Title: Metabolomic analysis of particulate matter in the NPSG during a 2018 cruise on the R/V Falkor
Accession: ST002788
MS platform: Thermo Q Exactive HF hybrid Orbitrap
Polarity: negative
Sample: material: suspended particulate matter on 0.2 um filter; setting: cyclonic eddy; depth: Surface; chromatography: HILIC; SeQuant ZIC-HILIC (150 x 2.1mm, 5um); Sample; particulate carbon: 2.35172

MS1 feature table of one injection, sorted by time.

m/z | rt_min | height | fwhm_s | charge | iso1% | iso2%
60.973 | 14.73 | 1.5e5 | 17 | - | - | -
116.933 | 14.75 | 1.3e5 | 15 | - | - | -
60.975 | 14.75 | 1.2e5 | 16 | - | - | -
160.979 | 14.75 | 1.0e5 | 10 | - | - | -
289.130 | 14.75 | 9.7e4 | 13 | - | - | -
146.071 | 14.76 | 3.0e5 | 10 | - | - | -
213.073 | 14.76 | 9.3e4 | 7 | - | - | -
60.870 | 14.78 | 5.3e5 | 4 | - | - | -
94.963 | 14.78 | 1.2e5 | 13 | - | - | -
108.019 | 14.79 | 3.0e5 | 5 | - | - | -
191.093 | 14.79 | 9.1e4 | 16 | - | - | -
110.035 | 14.81 | 3.7e5 | 5 | - | - | -
69.008 | 14.81 | 1.3e5 | 6 | - | - | -
60.978 | 14.81 | 1.2e5 | 14 | - | - | -
120.019 | 14.81 | 1.2e5 | 17 | - | - | -
165.078 | 14.81 | 9.5e4 | 5 | - | - | -
213.089 | 14.81 | 9.2e4 | 9 | - | - | -
132.019 | 14.81 | 8.2e4 | 6 | - | - | -
231.088 | 14.81 | 7.4e4 | 12 | - | - | -
198.078 | 14.82 | 1.9e5 | 18 | - | - | -
203.093 | 14.82 | 1.5e5 | 18 | - | - | -
169.051 | 14.82 | 8.0e4 | 5 | - | - | -
346.872 | 14.82 | 7.9e4 | 14 | - | - | -
144.056 | 14.84 | 2.8e5 | 26 | - | - | -
216.089 | 14.84 | 1.9e5 | 27 | - | - | -
89.023 | 14.85 | 1.2e5 | 41 | - | - | -
101.023 | 14.85 | 1.0e5 | 21 | - | - | -
61.010 | 14.87 | 1.7e5 | 5 | - | - | -
259.119 | 14.87 | 1.7e5 | 98 | - | - | -
98.966 | 14.87 | 1.5e5 | 10 | - | - | -
61.017 | 14.88 | 6.0e5 | 6 | - | - | -
60.870 | 14.88 | 5.4e5 | 6 | - | - | -
60.967 | 14.88 | 2.0e5 | 10 | - | - | -
60.974 | 14.88 | 1.9e5 | 15 | - | - | -
130.040 | 14.90 | 6.0e5 | 5 | - | - | -
171.067 | 14.90 | 5.4e5 | 14 | - | - | -
133.051 | 14.90 | 5.3e5 | 12 | - | - | -
150.066 | 14.90 | 4.8e5 | 16 | - | - | -
162.067 | 14.90 | 4.2e5 | 9 | - | - | -
90.009 | 14.90 | 3.8e5 | 4 | - | - | -
175.062 | 14.90 | 3.6e5 | 12 | - | - | -
147.067 | 14.90 | 3.4e5 | 12 | - | - | -
149.046 | 14.90 | 3.3e5 | 4 | - | - | -
187.062 | 14.90 | 3.2e5 | 12 | - | - | -
189.078 | 14.90 | 2.7e5 | 13 | - | - | -
173.045 | 14.90 | 2.6e5 | 17 | - | - | -
119.024 | 14.90 | 2.5e5 | 15 | - | - | -
137.035 | 14.90 | 2.4e5 | 17 | - | - | -
190.073 | 14.90 | 2.2e5 | 11 | - | - | -
185.082 | 14.90 | 2.0e5 | 13 | - | - | -
205.072 | 14.90 | 1.9e5 | 21 | - | - | -
225.089 | 14.90 | 1.7e5 | 14 | - | - | -
191.057 | 14.90 | 1.7e5 | 4 | - | - | -
164.046 | 14.90 | 1.6e5 | 18 | - | - | -
183.067 | 14.90 | 1.6e5 | 9 | - | - | -
158.046 | 14.90 | 1.5e5 | 5 | - | - | -
184.062 | 14.90 | 1.3e5 | 16 | - | - | -
157.015 | 14.90 | 9.4e4 | 23 | - | - | -
61.036 | 14.91 | 1.8e5 | 57 | - | - | -
227.354 | 14.91 | 1.7e5 | 26 | - | - | -
112.039 | 14.93 | 7.6e4 | 7 | - | - | -
117.018 | 14.94 | 1.3e5 | 30 | - | - | -
98.965 | 14.96 | 1.3e5 | 5 | - | - | -
273.135 | 14.96 | 1.1e5 | 9 | - | - | -
87.019 | 14.96 | 7.8e4 | 7 | - | - | -
60.870 | 14.97 | 6.1e5 | 5 | - | - | -
61.009 | 14.97 | 1.4e5 | 19 | - | - | -
82.040 | 14.99 | 5.4e5 | 5 | - | - | -
159.067 | 14.99 | 4.0e5 | 23 | - | - | -
156.000 | 14.99 | 2.4e5 | 66 | - | - | -
99.019 | 14.99 | 2.2e5 | 22 | - | - | -
114.019 | 14.99 | 1.7e5 | 43 | - | - | -
129.018 | 14.99 | 1.3e5 | 16 | - | - | -
142.962 | 15.00 | 7.1e4 | 10 | - | - | -
61.009 | 15.02 | 1.9e5 | 15 | - | - | -
243.124 | 15.02 | 9.0e4 | 10 | - | - | -
61.017 | 15.04 | 5.4e5 | 8 | - | - | -
114.935 | 15.04 | 2.9e5 | 56 | - | - | -
94.963 | 15.04 | 1.2e5 | 5 | - | - | -
123.019 | 15.04 | 1.2e5 | 7 | - | - | -
118.040 | 15.05 | 6.1e5 | 7 | - | - | -
66.009 | 15.05 | 5.5e5 | 10 | - | - | -
61.002 | 15.05 | 5.1e5 | 4 | - | - | -
175.062 | 15.05 | 4.5e5 | 5 | - | - | -
123.055 | 15.05 | 4.5e5 | 6 | - | - | -
90.009 | 15.05 | 4.2e5 | 4 | - | - | -
186.078 | 15.05 | 4.1e5 | 5 | - | - | -
111.055 | 15.05 | 3.3e5 | 35 | - | - | -
160.051 | 15.05 | 2.8e5 | 5 | - | - | -
97.040 | 15.05 | 2.6e5 | 15 | - | - | -
146.035 | 15.05 | 2.5e5 | 9 | - | - | -
161.046 | 15.05 | 2.3e5 | 9 | - | - | -
201.077 | 15.05 | 2.2e5 | 20 | - | - | -
164.046 | 15.05 | 2.2e5 | 7 | - | - | -
116.024 | 15.05 | 2.1e5 | 4 | - | - | -
198.078 | 15.05 | 1.8e5 | 11 | - | - | -
84.019 | 15.05 | 1.5e5 | 14 | - | - | -
89.013 | 15.05 | 1.5e5 | 6 | - | - | -
166.054 | 15.05 | 1.2e5 | 63 | - | - | -
98.035 | 15.05 | 9.0e4 | 6 | - | - | -
124.051 | 15.07 | 3.4e5 | 5 | - | - | -
121.040 | 15.07 | 2.9e5 | 22 | - | - | -
213.073 | 15.07 | 9.7e4 | 13 | - | - | -
134.035 | 15.08 | 6.1e5 | 9 | - | - | -
81.045 | 15.08 | 5.8e5 | 6 | - | - | -
107.024 | 15.08 | 4.6e5 | 5 | - | - | -
95.024 | 15.08 | 4.1e5 | 11 | - | - | -
65.997 | 15.08 | 4.0e5 | 24 | - | - | -
125.035 | 15.08 | 3.8e5 | 5 | - | - | -
98.024 | 15.08 | 3.4e5 | 5 | - | - | -
86.024 | 15.08 | 3.3e5 | 40 | - | - | -
138.066 | 15.08 | 2.8e5 | 5 | - | - | -
177.077 | 15.08 | 2.6e5 | 14 | - | - | -
152.046 | 15.08 | 2.6e5 | 9 | - | - | -
187.062 | 15.08 | 2.5e5 | 6 | - | - | -
69.008 | 15.08 | 2.3e5 | 6 | - | - | -
96.008 | 15.08 | 2.3e5 | 10 | - | - | -
111.019 | 15.08 | 2.1e5 | 22 | - | - | -
173.082 | 15.08 | 2.0e5 | 9 | - | - | -
166.061 | 15.08 | 1.9e5 | 5 | - | - | -
67.029 | 15.08 | 1.8e5 | 6 | - | - | -
76.003 | 15.08 | 1.7e5 | 6 | - | - | -
96.056 | 15.08 | 1.7e5 | 11 | - | - | -
96.911 | 15.08 | 1.5e5 | 35 | - | - | -
138.030 | 15.08 | 1.4e5 | 13 | - | - | -
140.046 | 15.08 | 1.4e5 | 8 | - | - | -
249.970 | 15.08 | 1.3e5 | 129 | - | - | -
113.035 | 15.08 | 1.2e5 | 35 | - | - | -
135.030 | 15.08 | 1.2e5 | 24 | - | - | -
164.082 | 15.08 | 1.1e5 | 11 | - | - | -
256.947 | 15.08 | 9.3e4 | 15 | - | - | -
213.089 | 15.08 | 8.4e4 | 7 | - | - | -
277.130 | 15.10 | 1.6e5 | 90 | - | - | -
128.034 | 15.10 | 1.2e5 | 11 | - | - | -
149.994 | 15.10 | 1.1e5 | 8 | - | - | -
98.965 | 15.11 | 1.1e5 | 9 | - | - | -
116.928 | 15.14 | 4.1e5 | 72 | - | - | -
208.950 | 15.16 | 7.5e4 | 9 | - | - | -
172.062 | 15.17 | 1.0e5 | 5 | - | - | -
185.082 | 15.17 | 9.0e4 | 4 | - | - | -
60.967 | 15.19 | 4.4e5 | 4 | - | - | -
61.998 | 15.19 | 1.8e5 | 7 | - | - | -
80.011 | 15.19 | 8.8e4 | 8 | - | - | -
289.130 | 15.22 | 9.5e4 | 8 | - | - | -
213.073 | 15.22 | 8.9e4 | 7 | - | - | -
84.008 | 15.25 | 1.4e5 | 34 | - | - | -
193.973 | 15.25 | 1.1e5 | 9 | - | - | -
60.870 | 15.26 | 4.7e5 | 15 | - | - | -
85.028 | 15.28 | 9.8e4 | 6 | - | - | -
61.027 | 15.29 | 2.7e5 | 24 | - | - | -
157.015 | 15.29 | 1.1e5 | 13 | - | - | -
89.013 | 15.29 | 9.7e4 | 8 | - | - | -
199.062 | 15.32 | 7.4e4 | 6 | - | - | -
96.911 | 15.34 | 8.3e4 | 5 | - | - | -
60.870 | 15.35 | 5.5e5 | 6 | - | - | -
61.010 | 15.35 | 1.5e5 | 25 | - | - | -
172.062 | 15.37 | 1.5e5 | 6 | - | - | -
135.982 | 15.37 | 1.5e5 | 29 | - | - | -
137.035 | 15.37 | 1.5e5 | 7 | - | - | -
98.966 | 15.37 | 1.3e5 | 48 | - | - | -
143.070 | 15.37 | 1.2e5 | 39 | - | - | -
138.030 | 15.37 | 7.7e4 | 5 | - | - | -
66.009 | 15.38 | 3.1e5 | 6 | - | - | -
99.019 | 15.38 | 2.0e5 | 14 | - | - | -
96.008 | 15.38 | 1.3e5 | 9 | - | - | -
243.124 | 15.38 | 1.1e5 | 11 | - | - | -
256.947 | 15.38 | 1.0e5 | 12 | - | - | -
346.872 | 15.40 | 1.1e5 | 5 | - | - | -
183.067 | 15.41 | 1.0e5 | 9 | - | - | -
219.088 | 15.41 | 9.2e4 | 10 | - | - | -
207.953 | 15.41 | 7.5e4 | 14 | - | - | -
61.017 | 15.43 | 2.7e5 | 9 | - | - | -
61.027 | 15.43 | 2.2e5 | 18 | - | - | -
94.963 | 15.43 | 1.1e5 | 25 | - | - | -
60.975 | 15.44 | 1.2e5 | 6 | - | - | -
117.018 | 15.44 | 1.2e5 | 7 | - | - | -
127.050 | 15.44 | 8.7e4 | 9 | - | - | -
128.034 | 15.46 | 7.6e4 | 14 | - | - | -
163.062 | 15.49 | 6.3e5 | 15 | - | - | -
81.045 | 15.49 | 5.6e5 | 13 | - | - | -
121.051 | 15.49 | 5.4e5 | 10 | - | - | -
107.043 | 15.49 | 4.9e5 | 5 | - | - | -
118.040 | 15.49 | 4.7e5 | 5 | - | - | -
159.067 | 15.49 | 4.7e5 | 4 | - | - | -
124.051 | 15.49 | 4.3e5 | 5 | - | - | -
133.051 | 15.49 | 4.1e5 | 4 | - | - | -
108.019 | 15.49 | 4.0e5 | 5 | - | - | -
147.067 | 15.49 | 3.9e5 | 6 | - | - | -
125.035 | 15.49 | 3.8e5 | 4 | - | - | -
138.066 | 15.49 | 3.4e5 | 5 | - | - | -
149.046 | 15.49 | 3.3e5 | 3 | - | - | -
137.035 | 15.49 | 2.3e5 | 3 | - | - | -
113.035 | 15.49 | 2.1e5 | 4 | - | - | -
134.071 | 15.49 | 1.9e5 | 5 | - | - | -
100.039 | 15.49 | 1.3e5 | 25 | - | - | -
147.029 | 15.52 | 1.0e5 | 12 | - | - | -
61.005 | 15.54 | 1.1e5 | 8 | - | - | -
61.001 | 15.57 | 4.7e5 | 5 | - | - | -
192.972 | 15.57 | 2.8e5 | 192 | - | - | -
60.869 | 15.57 | 1.5e5 | 12 | - | - | -
173.082 | 15.58 | 1.9e5 | 17 | - | - | -
185.082 | 15.58 | 1.7e5 | 17 | - | - | -
129.018 | 15.58 | 1.1e5 | 29 | - | - | -
61.007 | 15.60 | 1.6e5 | 33 | - | - | -
60.974 | 15.60 | 1.5e5 | 16 | - | - | -
207.953 | 15.60 | 1.2e5 | 9 | - | - | -
152.046 | 15.60 | 1.2e5 | 10 | - | - | -
150.030 | 15.60 | 8.5e4 | 5 | - | - | -
60.870 | 15.63 | 4.2e5 | 18 | - | - | -
117.018 | 15.63 | 1.0e5 | 4 | - | - | -
60.957 | 15.64 | 2.5e5 | 9 | - | - | -
184.062 | 15.64 | 1.3e5 | 5 | - | - | -
164.046 | 15.64 | 1.1e5 | 5 | - | - | -
89.023 | 15.64 | 9.4e4 | 11 | - | - | -
134.071 | 15.64 | 9.1e4 | 6 | - | - | -
289.130 | 15.66 | 1.0e5 | 23 | - | - | -
157.015 | 15.66 | 9.6e4 | 5 | - | - | -
121.028 | 15.69 | 1.5e5 | 86 | - | - | -
114.935 | 15.70 | 2.2e5 | 29 | - | - | -
60.978 | 15.70 | 1.2e5 | 13 | - | - | -
97.065 | 15.72 | 7.7e4 | 10 | - | - | -
61.017 | 15.73 | 5.7e5 | 5 | - | - | -
60.967 | 15.73 | 4.5e5 | 9 | - | - | -
61.004 | 15.73 | 1.6e5 | 9 | - | - | -
84.008 | 15.73 | 1.2e5 | 17 | - | - | -
140.965 | 15.75 | 5.8e5 | 148 | 1 | 16 | -
100.984 | 15.75 | 3.5e5 | 49 | - | - | -
60.974 | 15.75 | 2.1e5 | 16 | - | - | -
213.149 | 15.75 | 1.6e5 | 43 | - | - | -
80.011 | 15.75 | 1.6e5 | 6 | - | - | -
99.925 | 15.75 | 1.2e5 | 15 | - | - | -
61.027 | 15.78 | 2.5e5 | 15 | - | - | -
117.018 | 15.78 | 1.3e5 | 6 | - | - | -
94.913 | 15.79 | 1.9e5 | 6 | - | - | -
166.061 | 15.79 | 1.4e5 | 7 | - | - | -
191.057 | 15.79 | 1.1e5 | 12 | - | - | -
209.009 | 15.81 | 1.4e5 | 15 | - | - | -
135.055 | 15.81 | 1.3e5 | 4 | - | - | -
150.030 | 15.81 | 9.0e4 | 8 | - | - | -
163.062 | 15.82 | 6.2e5 | 8 | - | - | -
159.067 | 15.82 | 5.9e5 | 6 | - | - | -
118.040 | 15.82 | 5.6e5 | 7 | - | - | -
134.035 | 15.82 | 5.5e5 | 9 | - | - | -
171.067 | 15.82 | 5.4e5 | 8 | - | - | -
150.066 | 15.82 | 5.3e5 | 7 | - | - | -
121.051 | 15.82 | 5.3e5 | 7 | - | - | -
175.062 | 15.82 | 5.3e5 | 4 | - | - | -
105.045 | 15.82 | 5.1e5 | 8 | - | - | -
130.040 | 15.82 | 4.9e5 | 8 | - | - | -
81.045 | 15.82 | 4.8e5 | 6 | - | - | -
133.051 | 15.82 | 4.8e5 | 5 | - | - | -
66.009 | 15.82 | 4.6e5 | 6 | - | - | -
107.024 | 15.82 | 4.6e5 | 7 | - | - | -
82.040 | 15.82 | 4.5e5 | 7 | - | - | -
95.024 | 15.82 | 4.5e5 | 5 | - | - | -
162.067 | 15.82 | 4.0e5 | 8 | - | - | -
90.009 | 15.82 | 3.8e5 | 4 | - | - | -
186.078 | 15.82 | 3.5e5 | 9 | - | - | -
149.046 | 15.82 | 3.4e5 | 7 | - | - | -
110.035 | 15.82 | 3.2e5 | 7 | - | - | -
160.051 | 15.82 | 2.9e5 | 8 | - | - | -
138.066 | 15.82 | 2.7e5 | 7 | - | - | -
161.046 | 15.82 | 2.5e5 | 9 | - | - | -
93.008 | 15.82 | 2.5e5 | 6 | - | - | -
97.040 | 15.82 | 2.5e5 | 12 | - | - | -
114.019 | 15.82 | 2.4e5 | 7 | - | - | -
111.019 | 15.82 | 2.2e5 | 5 | - | - | -
198.078 | 15.82 | 2.1e5 | 18 | - | - | -
152.046 | 15.82 | 2.1e5 | 5 | - | - | -
202.073 | 15.82 | 2.0e5 | 6 | - | - | -
203.093 | 15.82 | 1.9e5 | 11 | - | - | -
216.089 | 15.82 | 1.7e5 | 17 | - | - | -
113.035 | 15.82 | 1.5e5 | 25 | - | - | -
190.073 | 15.82 | 1.5e5 | 27 | - | - | -
96.056 | 15.82 | 1.3e5 | 4 | - | - | -
140.046 | 15.82 | 1.3e5 | 6 | - | - | -
227.354 | 15.84 | 1.5e5 | 13 | - | - | -
60.974 | 15.84 | 1.4e5 | 5 | - | - | -
139.050 | 15.84 | 1.0e5 | 6 | - | - | -
219.088 | 15.84 | 8.8e4 | 6 | - | - | -
61.009 | 15.85 | 1.6e5 | 34 | - | - | -
87.019 | 15.85 | 8.9e4 | 5 | - | - | -
117.928 | 15.87 | 1.9e5 | 25 | - | - | -
137.940 | 15.87 | 1.5e5 | 74 | - | - | -
157.015 | 15.87 | 1.2e5 | 19 | - | - | -
129.018 | 15.87 | 1.1e5 | 19 | - | - | -
89.023 | 15.87 | 9.3e4 | 6 | - | - | -
194.905 | 15.88 | 1.7e5 | 30 | - | - | -
193.973 | 15.88 | 1.4e5 | 14 | - | - | -
166.054 | 15.88 | 1.2e5 | 56 | - | - | -
60.957 | 15.90 | 3.1e5 | 25 | - | - | -
198.955 | 15.90 | 9.7e4 | 9 | - | - | -
92.959 | 15.90 | 9.0e4 | 9 | - | - | -
146.024 | 15.90 | 7.1e4 | 7 | - | - | -
125.899 | 15.90 | 6.8e4 | 10 | - | - | -
60.967 | 15.91 | 5.3e5 | 6 | - | - | -
60.958 | 15.93 | 1.8e5 | 8 | - | - | -
171.067 | 15.95 | 4.0e5 | 9 | - | - | -
60.979 | 15.95 | 1.4e5 | 31 | - | - | -
150.030 | 15.95 | 1.3e5 | 16 | - | - | -
171.138 | 15.95 | 1.2e5 | 25 | - | - | -
135.055 | 15.95 | 9.3e4 | 6 | - | - | -
140.046 | 15.95 | 9.1e4 | 6 | - | - | -
60.869 | 15.96 | 5.0e5 | 5 | - | - | -
100.039 | 15.96 | 1.4e5 | 11 | - | - | -
101.023 | 15.96 | 1.2e5 | 57 | - | - | -
185.082 | 15.96 | 1.2e5 | 10 | - | - | -
138.030 | 15.96 | 1.2e5 | 9 | - | - | -
108.056 | 15.96 | 7.9e4 | 6 | - | - | -
227.351 | 15.99 | 2.0e5 | 40 | - | - | -
165.019 | 15.99 | 8.1e4 | 10 | - | - | -
127.039 | 16.01 | 1.5e5 | 31 | - | - | -
165.077 | 16.01 | 1.3e5 | 15 | - | - | -
191.057 | 16.01 | 9.8e4 | 5 | - | - | -
86.024 | 16.02 | 4.7e5 | 6 | - | - | -
107.024 | 16.02 | 4.0e5 | 8 | - | - | -
95.024 | 16.02 | 3.7e5 | 7 | - | - | -
84.008 | 16.02 | 1.2e5 | 17 | - | - | -
207.953 | 16.04 | 9.9e4 | 15 | - | - | -
61.027 | 16.05 | 2.6e5 | 19 | - | - | -
143.070 | 16.05 | 1.1e5 | 17 | - | - | -
220.179 | 16.07 | 7.5e4 | 5 | - | - | -
60.870 | 16.08 | 5.2e5 | 12 | - | - | -
129.091 | 16.08 | 1.3e5 | 26 | - | - | -
94.963 | 16.10 | 9.5e4 | 9 | - | - | -
198.078 | 16.11 | 1.7e5 | 27 | - | - | -
89.023 | 16.11 | 1.0e5 | 15 | - | - | -
87.044 | 16.14 | 2.4e5 | 15 | - | - | -
208.950 | 16.14 | 1.3e5 | 20 | - | - | -
119.061 | 16.14 | 8.3e4 | 6 | - | - | -
61.036 | 16.16 | 2.2e5 | 32 | - | - | -
125.899 | 16.17 | 1.1e5 | 12 | - | - | -
134.035 | 16.19 | 6.2e5 | 5 | - | - | -
163.062 | 16.19 | 6.1e5 | 8 | - | - | -
122.035 | 16.19 | 6.1e5 | 5 | - | - | -
150.066 | 16.19 | 5.7e5 | 8 | - | - | -
130.040 | 16.19 | 5.6e5 | 12 | - | - | -
121.051 | 16.19 | 5.4e5 | 10 | - | - | -
107.024 | 16.19 | 5.2e5 | 5 | - | - | -
171.067 | 16.19 | 4.8e5 | 10 | - | - | -
118.040 | 16.19 | 4.8e5 | 11 | - | - | -
66.009 | 16.19 | 4.3e5 | 18 | - | - | -
82.040 | 16.19 | 4.0e5 | 9 | - | - | -
159.067 | 16.19 | 3.9e5 | 10 | - | - | -
108.019 | 16.19 | 3.8e5 | 5 | - | - | -
138.066 | 16.19 | 3.8e5 | 5 | - | - | -
124.051 | 16.19 | 3.6e5 | 5 | - | - | -
90.009 | 16.19 | 3.5e5 | 9 | - | - | -
147.067 | 16.19 | 3.4e5 | 5 | - | - | -
189.078 | 16.19 | 3.4e5 | 20 | - | - | -
99.019 | 16.19 | 3.0e5 | 15 | - | - | -
149.046 | 16.19 | 2.9e5 | 14 | - | - | -
186.078 | 16.19 | 2.8e5 | 25 | - | - | -
125.035 | 16.19 | 2.8e5 | 9 | - | - | -
111.019 | 16.19 | 2.5e5 | 12 | - | - | -
116.024 | 16.19 | 2.4e5 | 16 | - | - | -
173.082 | 16.19 | 2.1e5 | 5 | - | - | -
161.046 | 16.19 | 2.0e5 | 28 | - | - | -
114.019 | 16.19 | 1.9e5 | 10 | - | - | -
172.062 | 16.19 | 1.8e5 | 31 | - | - | -
152.046 | 16.19 | 1.8e5 | 14 | - | - | -
123.019 | 16.19 | 1.8e5 | 14 | - | - | -
190.073 | 16.19 | 1.7e5 | 20 | - | - | -
140.046 | 16.19 | 1.7e5 | 5 | - | - | -
216.089 | 16.19 | 1.7e5 | 21 | - | - | -
164.046 | 16.19 | 1.6e5 | 32 | - | - | -
184.062 | 16.19 | 1.5e5 | 9 | - | - | -
108.056 | 16.19 | 1.5e5 | 15 | - | - | -
166.061 | 16.19 | 1.4e5 | 6 | - | - | -
191.057 | 16.19 | 1.3e5 | 8 | - | - | -
185.082 | 16.19 | 1.2e5 | 6 | - | - | -
104.024 | 16.19 | 1.2e5 | 16 | - | - | -
113.035 | 16.19 | 1.2e5 | 20 | - | - | -
200.094 | 16.19 | 1.1e5 | 11 | - | - | -
120.019 | 16.19 | 1.0e5 | 6 | - | - | -
157.051 | 16.20 | 5.8e5 | 5 | - | - | -
110.035 | 16.20 | 3.9e5 | 5 | - | - | -
123.055 | 16.20 | 3.6e5 | 17 | - | - | -
144.056 | 16.20 | 2.0e5 | 12 | - | - | -
119.024 | 16.20 | 1.9e5 | 22 | - | - | -
146.035 | 16.20 | 1.7e5 | 15 | - | - | -
94.029 | 16.20 | 1.5e5 | 11 | - | - | -
139.050 | 16.20 | 1.2e5 | 24 | - | - | -
98.955 | 16.20 | 8.2e4 | 14 | - | - | -
158.008 | 16.20 | 8.0e4 | 6 | - | - | -
256.947 | 16.22 | 9.9e4 | 25 | - | - | -
171.102 | 16.25 | 1.0e5 | 7 | - | - | -
61.010 | 16.26 | 1.3e5 | 11 | - | - | -
117.019 | 16.26 | 9.0e4 | 7 | - | - | -
208.950 | 16.28 | 1.3e5 | 6 | - | - | -
84.019 | 16.28 | 1.1e5 | 11 | - | - | -
174.067 | 16.28 | 9.6e4 | 12 | - | - | -
61.027 | 16.29 | 2.7e5 | 17 | - | - | -
137.035 | 16.29 | 2.1e5 | 8 | - | - | -
60.974 | 16.29 | 1.6e5 | 10 | - | - | -
157.015 | 16.29 | 1.0e5 | 9 | - | - | -
80.011 | 16.29 | 9.8e4 | 9 | - | - | -
198.956 | 16.29 | 8.2e4 | 6 | - | - | -
60.959 | 16.31 | 1.6e5 | 7 | - | - | -
150.030 | 16.31 | 1.1e5 | 9 | - | - | -
